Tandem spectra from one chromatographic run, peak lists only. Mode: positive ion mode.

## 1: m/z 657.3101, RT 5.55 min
#Ion m/z	RelativeIntensity
227.0936	8.8
227.1322	6.2
243.1012	4.0
245.1349	5.9
251.0882	4.7
267.1146	5.0
313.3266	4.0
337.1175	9.3
383.1195	4.2
398.3476	9.2
405.7314	4.8
413.1422	5.5
413.1778	19.7
414.1806	6.9
420.1688	5.0
440.9815	4.3
453.2123	10.6
460.8179	4.7
476.0296	7.1
478.7484	4.5
497.2698	4.2
505.2845	5.7
509.3314	5.0
525.7876	5.4
552.2774	4.3
561.1669	4.3
568.9402	5.7
578.3843	4.3
581.2415	7.6
585.7394	6.2
589.9199	7.8
591.9491	6.1
592.7521	4.5
610.7369	7.3
637.0281	4.2
657.3138	100.0

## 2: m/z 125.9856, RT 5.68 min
#Ion m/z	RelativeIntensity
84.9594	100.0
85.9640	6.6
102.9697	9.0
109.0273	5.3
120.9584	6.6

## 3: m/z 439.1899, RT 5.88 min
#Ion m/z	RelativeIntensity
116.9973	11.7
140.9794	8.4
156.0377	10.3
160.1006	7.5
165.0159	18.1
218.0507	10.9
228.0583	9.2
234.9413	7.5
241.9222	9.2
243.8686	7.8
277.1440	17.3
284.8905	9.7
297.0546	8.4
297.0755	11.4
299.9023	9.5
310.9129	10.0
312.8567	7.5
319.1807	7.5
321.0293	7.5
334.9008	8.1
341.0635	7.2
358.1661	58.5
359.1801	9.2
360.8654	10.9
378.8914	8.4
392.8176	8.4
399.9355	7.5
410.8895	7.2
417.3667	10.9
418.3533	10.6
423.1298	9.5
423.1635	8.4
424.3603	8.1
431.2033	8.9
437.2950	8.1
439.1875	100.0

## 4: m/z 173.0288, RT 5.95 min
#Ion m/z	RelativeIntensity
79.0364	6.5
84.9563	10.2
90.8969	8.3
122.0116	8.3
130.9641	9.3
131.0410	6.5
131.9734	9.3
132.0025	19.9
133.9835	5.1
143.9902	10.2
148.0041	16.7
149.0153	9.3
150.0121	100.0
151.0511	9.7
154.9685	6.9
156.0432	12.5
161.0361	12.5
162.0349	13.9
163.0296	15.3
170.0450	36.1

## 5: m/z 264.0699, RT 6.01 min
#Ion m/z	RelativeIntensity
109.0524	29.7
121.1024	17.1
131.0000	39.6
145.9389	15.3
149.0089	19.8
156.0346	100.0
174.9909	27.0
177.0051	17.1
189.0070	18.9
191.0229	27.0
203.0311	21.6
209.0353	19.8
210.0703	62.2
211.0077	19.8
211.9847	17.1
213.0917	19.8
216.0047	18.0
220.0109	22.5
220.0509	16.2
223.0695	18.0
223.9651	18.0
226.0399	54.1
231.1217	16.2
233.0312	17.1
234.0457	23.4
234.9420	17.1
235.0220	27.0
241.0577	19.8
245.0536	18.9
249.7191	16.2
253.0227	13.5
258.1592	17.1

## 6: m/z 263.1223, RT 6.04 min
#Ion m/z	RelativeIntensity
93.0688	15.6
99.0437	5.3
128.0266	7.4
130.9986	4.8
146.9736	7.7
147.0304	9.6
149.0105	9.6
154.8896	6.6
155.1771	5.0
156.0351	37.1
173.0068	5.6
177.0428	3.7
203.0285	7.4
207.0852	4.8
215.1060	5.6
218.0704	8.8
220.9150	2.9
223.0652	8.0
227.1083	7.2
234.0290	2.9
235.0260	9.0
235.0585	9.6
238.9205	7.7
244.0360	8.0
244.8947	3.7
253.0463	11.4
263.1211	100.0

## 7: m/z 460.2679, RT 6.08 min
#Ion m/z	RelativeIntensity
91.0531	4.5
104.0600	4.3
107.0828	3.6
117.0657	3.3
119.0850	100.0
120.0870	5.2
121.0237	3.6
129.0545	3.4
135.0793	31.5
136.0861	4.0
147.0659	4.0
161.0101	3.3
190.8996	3.6
195.9873	4.0
281.1418	32.9
282.1436	9.1
301.0205	4.8
350.8104	3.3
359.0656	5.8
378.8644	5.5
382.0041	4.2
390.3688	6.6
392.8527	3.7
399.0639	4.5
399.8638	5.7
400.8657	5.5
407.8740	3.7
411.8664	3.3
415.2060	67.3
416.2073	5.1
417.2143	3.6
417.8475	4.8
420.1633	7.6
435.0544	4.8
441.0066	3.9
460.2668	47.8

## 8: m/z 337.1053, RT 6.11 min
#Ion m/z	RelativeIntensity
95.0120	6.6
100.0683	7.1
126.0508	4.9
133.0661	6.4
136.9303	5.1
178.9734	4.5
186.0517	5.1
210.0506	5.4
230.9357	5.6
235.0927	6.2
240.9368	4.7
249.9449	5.6
252.7442	3.9
269.9084	6.0
271.8929	4.7
276.9116	7.7
281.0675	3.2
294.9195	8.1
295.9216	9.4
296.8616	6.6
296.9261	2.6
307.0818	5.6
308.9091	5.6
310.0645	6.0
310.1030	4.3
310.8934	3.9
311.1053	4.7
311.8984	6.0
321.9044	4.9
330.9205	6.2
332.0587	3.9
334.4050	4.7
334.9369	3.6
335.2102	4.7
335.2572	18.0
337.1030	100.0

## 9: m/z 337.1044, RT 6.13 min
#Ion m/z	RelativeIntensity
100.0856	6.8
121.0937	5.0
162.0081	6.5
211.0780	5.5
230.9427	6.0
233.1815	5.2
238.9250	9.5
246.0929	6.8
247.2322	5.7
249.8641	5.7
252.9117	6.5
258.8943	6.5
273.0314	5.5
278.9223	6.5
279.8971	9.7
282.0853	5.0
290.9039	8.5
293.0680	8.8
293.9046	4.5
295.0664	8.3
303.9440	5.7
304.0988	6.0
305.1218	5.0
309.1071	9.7
310.0653	13.0
310.1149	7.0
311.0670	8.5
312.9249	9.7
315.9884	7.0
327.3965	7.0
330.8124	5.0
330.9491	6.5
332.8869	5.7
332.9224	5.0
335.2180	7.0
337.1060	100.0

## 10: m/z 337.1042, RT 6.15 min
#Ion m/z	RelativeIntensity
135.9728	6.2
139.0345	5.1
151.0600	10.2
165.9888	5.4
188.0366	7.0
205.0083	9.2
221.8919	6.7
223.0638	8.9
229.0129	8.1
229.0799	5.9
242.9058	7.6
243.8661	7.8
247.1244	8.1
248.0019	4.6
252.9058	5.7
259.7402	3.8
263.0300	3.0
289.2428	6.5
291.7561	6.5
292.8947	6.5
299.0721	6.7
299.9086	8.4
304.0869	8.1
309.8647	7.8
310.0694	4.3
312.9299	14.6
313.9337	5.7
316.9924	6.2
320.2297	6.5
322.3813	7.8
326.9145	6.5
331.2064	6.7
332.0339	6.7
332.8788	4.9
335.2160	4.3
337.1068	100.0

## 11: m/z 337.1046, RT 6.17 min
#Ion m/z	RelativeIntensity
107.0875	4.3
190.0230	6.1
197.0244	3.5
211.0517	4.7
217.0801	3.3
219.1767	4.9
222.9453	4.7
224.0624	3.9
248.9301	4.1
258.9685	3.7
259.0996	4.9
262.0522	4.1
266.0862	4.7
274.8877	3.9
277.2160	4.5
278.9041	4.3
279.0493	3.5
282.0932	6.1
292.0942	5.1
294.9114	3.1
295.1254	4.3
308.9042	15.3
310.0666	4.1
312.9222	7.9
315.0760	6.1
325.0950	11.6
326.0848	3.5
330.9370	5.1
335.1553	3.5
335.2177	13.2
337.1055	100.0

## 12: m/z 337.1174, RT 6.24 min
#Ion m/z	RelativeIntensity
91.0462	1.7
104.0594	1.2
125.0149	28.9
126.0170	1.7
126.9898	1.6
127.0135	8.0
128.0602	1.0
129.0737	1.8
140.0343	1.1
151.0209	1.5
163.0391	1.1
190.0407	2.6
194.0285	1.4
194.0496	4.3
234.9624	1.4
241.0736	1.5
257.9457	1.4
261.0215	1.1
266.0698	1.2
292.9450	1.5
294.9176	1.2
295.9340	1.3
297.8947	1.1
306.0924	2.0
307.0653	1.2
308.8998	1.6
309.0709	1.4
310.0126	1.1
310.0680	2.4
312.8866	1.9
312.9277	1.0
325.1006	2.0
327.9079	1.8
330.9071	1.3
333.2538	1.3
337.1192	100.0

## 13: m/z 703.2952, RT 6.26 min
#Ion m/z	RelativeIntensity
229.0938	4.5
401.8708	4.5
425.3330	4.8
452.0779	5.9
452.3107	4.6
470.1565	4.8
471.1544	5.7
483.1711	9.4
496.1581	4.6
497.1875	13.6
498.1777	5.7
499.1942	4.6
501.1750	4.8
512.2012	4.6
537.2847	5.5
556.1993	7.6
557.2078	9.0
569.1851	4.8
570.8761	5.3
573.2354	5.6
607.7736	5.5
613.0158	4.6
630.2288	7.2
631.2501	4.6
657.2176	5.9
657.2585	15.7
658.2593	16.0
658.3250	4.9
659.2567	15.6
660.2645	5.9
685.2817	6.9
686.2897	5.7
699.3578	21.7
700.3567	19.5
701.3694	5.7
703.2969	100.0

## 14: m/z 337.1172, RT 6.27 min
#Ion m/z	RelativeIntensity
125.0152	16.0
126.0163	1.3
127.0146	3.3
129.0647	1.4
163.0303	1.5
165.0188	1.0
168.0549	1.2
181.9727	1.3
194.0440	1.9
231.9340	1.3
246.1629	2.8
246.9920	0.9
248.9423	1.7
264.0630	1.2
277.1385	1.1
281.0753	1.3
287.0038	1.5
293.0115	0.9
294.9145	1.3
298.1655	1.5
306.9173	1.4
308.9084	1.9
311.9031	1.1
311.9984	1.4
312.2265	1.3
312.9302	3.2
313.9292	1.3
314.9276	1.6
318.9268	1.3
319.3176	1.1
323.3784	1.5
323.9042	1.2
325.0824	1.5
334.2726	0.9
335.1396	1.8
337.1175	100.0

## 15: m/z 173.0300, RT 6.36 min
#Ion m/z	RelativeIntensity
108.9147	12.6
125.9896	9.9
127.0002	10.3
131.0038	8.1
133.9864	4.9
150.0136	100.0
151.0142	9.9
161.0217	14.8
166.0792	8.1
168.0259	13.9
170.0403	23.8

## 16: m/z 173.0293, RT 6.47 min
#Ion m/z	RelativeIntensity
131.9995	5.2
140.0322	8.9
147.0926	3.4
150.0131	100.0
152.0288	8.3
161.0311	3.2
168.0232	8.0
170.0398	12.6

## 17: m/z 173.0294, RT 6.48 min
#Ion m/z	RelativeIntensity
115.9570	11.5
122.0179	7.2
125.9805	10.6
131.9199	5.3
132.0081	27.4
133.9696	11.5
149.9428	13.5
150.0130	100.0
151.0205	8.2
167.9453	12.5
170.0030	14.4
170.0354	14.9
173.0296	11.5

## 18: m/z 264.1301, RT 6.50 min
#Ion m/z	RelativeIntensity
83.0860	5.0
118.0265	14.6
120.0262	6.4
120.0452	4.6
122.0353	5.7
131.0041	4.3
134.0418	4.3
147.1144	3.7
149.0123	4.1
156.0005	4.6
156.0345	22.6
161.1288	4.3
167.0194	9.8
185.0616	6.4
186.8256	6.6
191.0259	4.8
192.0378	4.8
198.9579	7.3
203.0226	6.4
216.9999	4.8
219.0127	2.5
219.7785	4.3
220.9320	5.9
231.9171	6.6
253.0599	9.1
264.1308	100.0

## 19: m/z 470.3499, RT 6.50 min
#Ion m/z	RelativeIntensity
85.0299	8.0
119.0841	12.2
121.1005	7.4
133.1063	11.0
200.1199	8.3
201.0810	12.5
236.1476	74.7
237.1531	17.3
314.3760	11.0
319.1386	8.3
329.3956	8.3
332.3738	8.0
340.8123	8.3
350.1093	10.7
351.1010	8.3
356.9146	9.2
370.8640	11.6
371.2972	8.9
372.8705	7.1
398.1169	7.4
400.8794	8.6
402.1915	8.6
403.1439	7.1
419.9566	6.8
427.0908	7.4
429.7009	7.7
432.8279	9.2
434.3401	6.8
434.7207	8.6
446.8402	9.2
448.8734	7.7
451.1714	8.3
452.3295	17.0
454.3019	8.9
458.4974	8.0
470.3512	100.0

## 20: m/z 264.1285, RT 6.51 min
#Ion m/z	RelativeIntensity
97.0288	8.1
109.0291	6.3
123.1169	14.4
132.9836	6.3
149.0133	17.3
152.9548	8.9
156.0361	31.7
165.0375	8.5
177.0062	8.1
182.0459	7.8
182.9897	8.1
183.0753	7.4
198.9540	17.7
201.0107	6.3
212.9515	8.9
218.0557	7.4
220.2518	4.1
221.9244	17.0
231.9374	8.9
233.0921	14.8
234.9857	10.0
244.9301	7.0
264.1300	100.0

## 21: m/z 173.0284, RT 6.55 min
#Ion m/z	RelativeIntensity
88.9505	8.3
97.9875	8.3
122.0179	26.8
133.9256	8.8
149.0142	9.8
150.0139	100.0
157.0886	12.7
161.0326	14.1
170.0413	12.2

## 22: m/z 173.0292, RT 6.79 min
#Ion m/z	RelativeIntensity
125.9878	8.7
131.9278	5.6
132.0020	11.3
134.0116	5.9
146.9956	6.5
149.0092	5.1
149.9831	4.2
150.0149	100.0
151.0138	5.6
159.0560	10.1
161.0442	14.6

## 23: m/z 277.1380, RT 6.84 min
#Ion m/z	RelativeIntensity
99.9874	2.9
109.0214	4.5
121.1009	3.3
125.0224	5.0
130.9846	3.8
147.0459	3.0
149.0099	6.3
149.1288	4.4
156.0347	23.5
160.9735	2.9
165.0147	4.1
165.0375	5.0
178.0542	3.2
186.0514	4.7
194.9095	3.8
195.0213	3.2
198.0853	3.6
203.1832	5.4
206.2254	4.8
213.8962	4.2
214.9568	4.5
217.0340	3.2
221.0315	4.7
226.9484	5.1
229.0702	3.9
229.9960	12.8
234.9536	9.6
240.1035	9.9
250.1105	3.6
253.0144	3.0
257.9605	4.1
275.2713	4.4
277.1375	100.0

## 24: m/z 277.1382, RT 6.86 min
#Ion m/z	RelativeIntensity
79.0536	2.1
95.0852	1.8
97.0281	1.0
117.9940	1.0
128.0249	2.2
131.0005	6.5
135.8467	1.0
147.0261	1.1
149.0116	4.4
149.1319	1.2
156.0348	15.7
157.0389	1.1
159.0601	1.3
167.0257	2.0
167.0435	1.0
183.0367	1.2
185.0249	1.3
187.9179	1.1
203.0280	2.1
207.0103	1.1
217.0337	1.0
223.1442	1.0
229.0939	1.4
229.9683	1.2
233.0279	1.1
234.9523	1.9
236.9626	1.3
240.9294	1.2
245.0336	2.0
246.0544	1.2
252.9894	1.1
268.0625	1.1
268.2524	1.8
271.1500	1.3
275.1980	1.2
277.1375	100.0

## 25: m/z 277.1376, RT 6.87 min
#Ion m/z	RelativeIntensity
112.0280	1.4
126.0243	1.4
126.9718	1.3
131.0033	2.2
135.1182	1.7
147.0264	2.9
149.0117	3.7
149.1265	1.7
152.9879	1.8
156.0350	20.6
158.0444	1.9
161.0329	1.7
167.0217	1.4
173.1329	1.8
180.9449	1.8
196.1088	1.9
197.0186	1.5
201.1543	1.3
210.9686	2.5
221.0260	1.3
223.0471	2.4
225.0324	1.4
229.9966	2.2
233.0366	1.4
234.9470	9.1
235.0334	1.5
252.9585	5.8
253.0148	2.0
255.1427	2.2
257.9655	1.3
260.0593	1.6
262.0710	2.3
273.9750	1.4
275.0753	2.0
275.1956	1.4
277.1370	100.0

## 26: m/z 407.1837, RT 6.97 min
#Ion m/z	RelativeIntensity
81.0326	11.4
95.0798	13.9
104.1043	13.9
147.0429	12.9
154.0195	15.4
165.0148	13.9
179.0324	31.3
183.0280	11.9
198.0940	16.9
199.1132	17.4
202.0808	13.9
220.8037	16.9
229.1564	13.4
238.9035	11.4
242.9342	13.4
254.9186	18.4
287.0679	15.9
287.1064	15.9
315.1020	14.4
318.0862	11.9
318.9233	12.4
319.1685	11.4
322.8867	12.4
331.3527	14.9
333.1190	38.3
337.0190	11.9
342.3930	14.9
351.1242	100.0
352.1241	20.4
366.9513	17.4
369.8420	12.9
375.8564	14.9
379.8775	12.4
390.8609	11.9
405.1510	18.4
407.1816	54.7

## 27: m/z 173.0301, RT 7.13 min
#Ion m/z	RelativeIntensity
84.9584	8.6
104.0079	9.4
108.9998	13.1
122.0103	6.6
131.9733	7.8
133.9256	8.2
136.9965	5.3
145.0957	9.0
149.9388	6.6
150.0114	100.0
161.0346	20.9

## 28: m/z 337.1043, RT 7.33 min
#Ion m/z	RelativeIntensity
103.0290	10.6
164.8571	8.2
192.0973	13.5
232.8701	5.3
254.8780	6.9
280.9051	10.2
290.8990	8.6
291.9127	10.2
293.1510	8.6
296.0955	10.6
300.8878	7.3
309.9160	9.0
312.9097	7.3
319.8601	8.2
322.0827	5.3
328.3732	8.2
333.7067	6.9
334.8793	13.1
335.0086	8.2
335.1265	10.2
337.1040	100.0

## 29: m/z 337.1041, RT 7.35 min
#Ion m/z	RelativeIntensity
123.1184	9.6
176.0371	11.5
191.0312	7.1
214.2290	7.5
215.7473	4.7
235.1168	6.5
253.1913	5.9
256.0640	6.5
265.0421	8.1
266.9034	6.2
267.1130	6.2
267.9103	9.0
274.0750	6.8
275.9027	8.1
276.9183	10.6
277.9005	4.3
290.8899	4.7
293.8874	7.8
295.0176	7.1
304.9583	4.3
308.8942	8.4
314.9154	7.5
326.9150	4.7
333.9308	10.9
335.2414	5.6
337.1025	100.0

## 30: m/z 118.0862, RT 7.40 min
#Ion m/z	RelativeIntensity
116.9506	11.1
116.9761	5.7
117.9554	8.4
117.9781	6.9
118.0855	100.0

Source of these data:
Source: Citrus sinensis
Instrument: maXis 4G
Preparation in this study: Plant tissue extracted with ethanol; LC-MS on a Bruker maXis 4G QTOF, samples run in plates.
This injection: strain: Valencia; genotype: rootstock: Swingle; material: Budwood; hlb disease rating: 4; health: Sick
Dataset: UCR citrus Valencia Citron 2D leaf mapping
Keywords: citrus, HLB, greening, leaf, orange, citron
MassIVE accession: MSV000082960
